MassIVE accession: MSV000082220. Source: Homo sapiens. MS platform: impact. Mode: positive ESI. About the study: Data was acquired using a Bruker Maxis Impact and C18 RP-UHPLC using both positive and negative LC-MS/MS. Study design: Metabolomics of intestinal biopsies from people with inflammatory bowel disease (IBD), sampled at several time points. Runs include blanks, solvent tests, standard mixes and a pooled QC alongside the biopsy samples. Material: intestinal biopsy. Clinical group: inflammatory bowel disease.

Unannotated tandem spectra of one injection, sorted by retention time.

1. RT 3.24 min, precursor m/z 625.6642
| m/z | rel. int. |
|---|---|
| 624.0339 | 13 |
| 623.0309 | 82 |
| 622.0284 | 100 |
| 558.0177 | 8 |
| 541.0087 | 8 |
| 540.0059 | 18 |
| 477.9895 | 9 |
| 475.9923 | 5 |
| 393.9694 | 5 |

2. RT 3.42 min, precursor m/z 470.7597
| m/z | rel. int. |
|---|---|
| 447.2557 | 12 |
| 446.2590 | 15 |
| 359.1919 | 7 |
| 349.2107 | 7 |
| 282.1426 | 9 |
| 261.1592 | 7 |
| 248.1598 | 19 |
| 234.1731 | 7 |
| 233.1649 | 14 |
| 230.1528 | 5 |
| 207.1108 | 11 |
| 199.1061 | 11 |
| 181.0965 | 10 |
| 175.1084 | 7 |
| 162.0954 | 6 |
| 147.1107 | 11 |
| 129.0996 | 11 |
| 120.0801 | 100 |
| 104.0521 | 5 |

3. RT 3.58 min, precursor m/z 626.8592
| m/z | rel. int. |
|---|---|
| 625.0332 | 14 |
| 624.0330 | 100 |
| 623.0299 | 35 |
| 622.0285 | 6 |
| 560.0175 | 4 |
| 542.0119 | 8 |
| 541.0037 | 7 |
| 540.0018 | 4 |
| 479.9969 | 4 |
| 478.9907 | 5 |
| 233.1625 | 5 |
| 129.1017 | 7 |
| 120.0818 | 5 |

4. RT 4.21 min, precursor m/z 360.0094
| m/z | rel. int. |
|---|---|
| 270.0572 | 7 |
| 269.0547 | 29 |
| 253.0509 | 4 |
| 252.0469 | 25 |
| 251.0439 | 100 |
| 229.0331 | 4 |
| 223.0489 | 5 |
| 167.0519 | 4 |

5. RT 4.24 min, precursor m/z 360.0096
| m/z | rel. int. |
|---|---|
| 270.0591 | 4 |
| 269.0554 | 25 |
| 252.0486 | 12 |
| 251.0443 | 100 |
| 223.0479 | 12 |

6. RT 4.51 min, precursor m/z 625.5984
| m/z | rel. int. |
|---|---|
| 624.0336 | 9 |
| 623.0311 | 52 |
| 622.0281 | 100 |
| 558.0158 | 6 |
| 541.0089 | 5 |
| 540.0054 | 17 |
| 477.9887 | 7 |
| 475.9941 | 5 |
| 393.9695 | 4 |

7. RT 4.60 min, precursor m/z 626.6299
| m/z | rel. int. |
|---|---|
| 625.0354 | 9 |
| 624.0333 | 73 |
| 623.0331 | 100 |
| 622.0272 | 6 |
| 559.0131 | 6 |
| 542.0135 | 8 |
| 541.0082 | 15 |
| 540.0026 | 4 |
| 478.9898 | 6 |
| 476.9999 | 4 |
| 456.9898 | 5 |
| 393.9704 | 5 |
| 133.0857 | 9 |

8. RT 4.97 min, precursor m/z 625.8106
| m/z | rel. int. |
|---|---|
| 624.0334 | 19 |
| 623.0312 | 100 |
| 622.0287 | 53 |
| 559.0197 | 4 |
| 558.0157 | 5 |
| 541.0083 | 9 |
| 540.0049 | 11 |
| 477.9890 | 5 |
| 133.0853 | 7 |
| 102.0675 | 4 |

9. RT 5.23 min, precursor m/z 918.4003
| m/z | rel. int. |
|---|---|
| 907.4888 | 40 |
| 795.4036 | 35 |
| 794.4074 | 65 |
| 525.2625 | 29 |
| 454.2366 | 52 |
| 428.2163 | 24 |
| 315.1275 | 24 |
| 284.1991 | 31 |
| 249.1188 | 33 |
| 242.1503 | 31 |
| 235.1424 | 36 |
| 211.1462 | 27 |
| 185.1255 | 30 |
| 183.1499 | 60 |
| 171.1100 | 29 |
| 136.0754 | 91 |
| 129.1007 | 82 |
| 121.0852 | 25 |
| 120.0799 | 100 |

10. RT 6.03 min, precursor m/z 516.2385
| m/z | rel. int. |
|---|---|
| 502.3312 | 5 |
| 184.0727 | 100 |
| 124.9980 | 6 |
| 104.1065 | 17 |

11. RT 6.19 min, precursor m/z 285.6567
| m/z | rel. int. |
|---|---|
| 228.9780 | 18 |
| 216.9783 | 21 |
| 210.9673 | 19 |
| 198.9678 | 26 |
| 184.0731 | 100 |
| 180.9564 | 37 |
| 172.9547 | 22 |
| 166.0632 | 11 |
| 162.9465 | 30 |
| 154.9406 | 29 |
| 139.0286 | 15 |
| 136.9305 | 48 |
| 131.0012 | 41 |
| 124.9977 | 23 |
| 118.9239 | 17 |
| 112.9881 | 20 |
| 104.1077 | 51 |
| 86.0972 | 14 |

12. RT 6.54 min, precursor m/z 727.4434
| m/z | rel. int. |
|---|---|
| 727.4341 | 100 |
| 725.4316 | 6 |
| 724.4324 | 5 |
| 451.2393 | 4 |
| 177.1101 | 8 |
| 144.0727 | 5 |
| 133.0856 | 9 |
| 89.0580 | 4 |

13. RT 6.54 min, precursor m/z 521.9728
| m/z | rel. int. |
|---|---|
| 354.3013 | 6 |
| 341.3054 | 33 |
| 185.0758 | 5 |
| 184.0726 | 100 |
| 173.0231 | 6 |
| 104.1069 | 4 |
| 98.9850 | 4 |

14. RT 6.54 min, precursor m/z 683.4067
| m/z | rel. int. |
|---|---|
| 683.4078 | 100 |
| 680.9131 | 6 |
| 680.4047 | 4 |
| 451.2275 | 3 |
| 247.2034 | 4 |
| 177.1123 | 4 |
| 165.0932 | 3 |
| 133.0849 | 8 |
| 89.0595 | 4 |

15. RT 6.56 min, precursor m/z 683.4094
| m/z | rel. int. |
|---|---|
| 683.4084 | 100 |
| 680.8928 | 6 |
| 680.3879 | 7 |
| 622.0266 | 5 |
| 407.1985 | 6 |
| 247.2071 | 8 |
| 144.0778 | 7 |
| 133.0846 | 9 |
| 121.0631 | 4 |

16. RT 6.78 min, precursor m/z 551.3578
| m/z | rel. int. |
|---|---|
| 551.3552 | 100 |
| 184.0717 | 42 |
| 104.1064 | 11 |

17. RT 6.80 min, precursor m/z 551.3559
| m/z | rel. int. |
|---|---|
| 551.3530 | 100 |
| 184.0721 | 38 |
| 125.0012 | 5 |
| 104.1086 | 5 |

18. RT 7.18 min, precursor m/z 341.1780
| m/z | rel. int. |
|---|---|
| 341.1789 | 100 |
| 241.0741 | 5 |
| 110.9748 | 5 |

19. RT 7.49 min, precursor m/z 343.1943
| m/z | rel. int. |
|---|---|
| 343.1943 | 100 |
| 337.2024 | 4 |
| 321.2234 | 3 |
| 281.1146 | 3 |
| 270.0739 | 2 |
| 229.0752 | 3 |
| 224.0668 | 3 |
| 223.0609 | 4 |
| 207.0326 | 3 |
| 205.0481 | 3 |
| 202.0544 | 3 |
| 197.0435 | 2 |
| 193.0434 | 3 |
| 183.0320 | 2 |
| 151.0080 | 3 |
| 123.0118 | 3 |
| 110.9811 | 3 |
| 105.0016 | 5 |
| 71.9525 | 4 |

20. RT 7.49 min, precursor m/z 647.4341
| m/z | rel. int. |
|---|---|
| 645.4142 | 6 |
| 362.2092 | 8 |
| 361.2041 | 31 |
| 344.1966 | 23 |
| 343.1936 | 100 |

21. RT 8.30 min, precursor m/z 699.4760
| m/z | rel. int. |
|---|---|
| 699.4749 | 100 |
| 505.3334 | 3 |
| 389.2516 | 8 |
| 117.0892 | 4 |

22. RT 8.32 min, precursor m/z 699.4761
| m/z | rel. int. |
|---|---|
| 699.4769 | 100 |
| 621.4153 | 4 |
| 505.3259 | 6 |
| 447.2870 | 6 |
| 186.1247 | 4 |

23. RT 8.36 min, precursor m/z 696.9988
| m/z | rel. int. |
|---|---|
| 117.0881 | 100 |

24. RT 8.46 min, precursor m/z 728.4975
| m/z | rel. int. |
|---|---|
| 728.4950 | 100 |
| 505.3329 | 4 |
| 447.2980 | 4 |
| 389.2488 | 7 |

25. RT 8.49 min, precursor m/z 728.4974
| m/z | rel. int. |
|---|---|
| 728.4965 | 100 |
| 621.4085 | 6 |
| 563.3741 | 4 |
| 505.3458 | 4 |
| 447.2979 | 6 |
| 389.2545 | 8 |
| 233.1739 | 3 |
| 186.1219 | 3 |

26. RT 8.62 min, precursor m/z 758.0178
| m/z | rel. int. |
|---|---|
| 758.0208 | 100 |
| 563.3848 | 6 |
| 505.3253 | 7 |
| 184.0728 | 21 |

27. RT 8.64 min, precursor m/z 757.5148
| m/z | rel. int. |
|---|---|
| 757.5153 | 100 |
| 679.4492 | 5 |
| 563.3675 | 3 |
| 505.3311 | 4 |
| 447.2945 | 5 |
| 184.0715 | 9 |

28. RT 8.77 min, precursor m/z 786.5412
| m/z | rel. int. |
|---|---|
| 786.5366 | 100 |
| 621.4206 | 6 |
| 563.3731 | 6 |
| 505.3331 | 6 |
| 389.2542 | 5 |
| 184.0719 | 18 |

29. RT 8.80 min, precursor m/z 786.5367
| m/z | rel. int. |
|---|---|
| 786.5385 | 100 |
| 679.4603 | 10 |
| 621.4161 | 6 |
| 563.3680 | 6 |
| 505.3373 | 6 |
| 184.0709 | 11 |
| 117.0915 | 4 |

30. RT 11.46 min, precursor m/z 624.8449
| m/z | rel. int. |
|---|---|
| 623.0317 | 17 |
| 622.0281 | 100 |
| 558.0186 | 6 |
| 540.0022 | 13 |
| 226.9510 | 7 |

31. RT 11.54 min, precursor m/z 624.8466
| m/z | rel. int. |
|---|---|
| 623.0310 | 16 |
| 622.0269 | 100 |
| 558.0170 | 4 |
| 540.0055 | 14 |
| 226.9494 | 7 |
| 216.9204 | 5 |
| 158.9619 | 5 |

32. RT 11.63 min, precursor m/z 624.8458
| m/z | rel. int. |
|---|---|
| 623.0317 | 15 |
| 622.0273 | 100 |
| 540.0037 | 10 |
| 226.9493 | 6 |
| 216.9226 | 5 |
| 158.9639 | 4 |

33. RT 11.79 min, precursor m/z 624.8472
| m/z | rel. int. |
|---|---|
| 623.0279 | 18 |
| 622.0270 | 100 |
| 540.0023 | 11 |
| 477.9881 | 4 |
| 226.9506 | 6 |
| 216.9219 | 6 |
| 158.9624 | 6 |

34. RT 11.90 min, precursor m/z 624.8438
| m/z | rel. int. |
|---|---|
| 623.0323 | 18 |
| 622.0276 | 100 |
| 558.0142 | 7 |
| 540.0069 | 13 |
| 226.9506 | 10 |
| 216.9220 | 7 |
| 158.9632 | 8 |
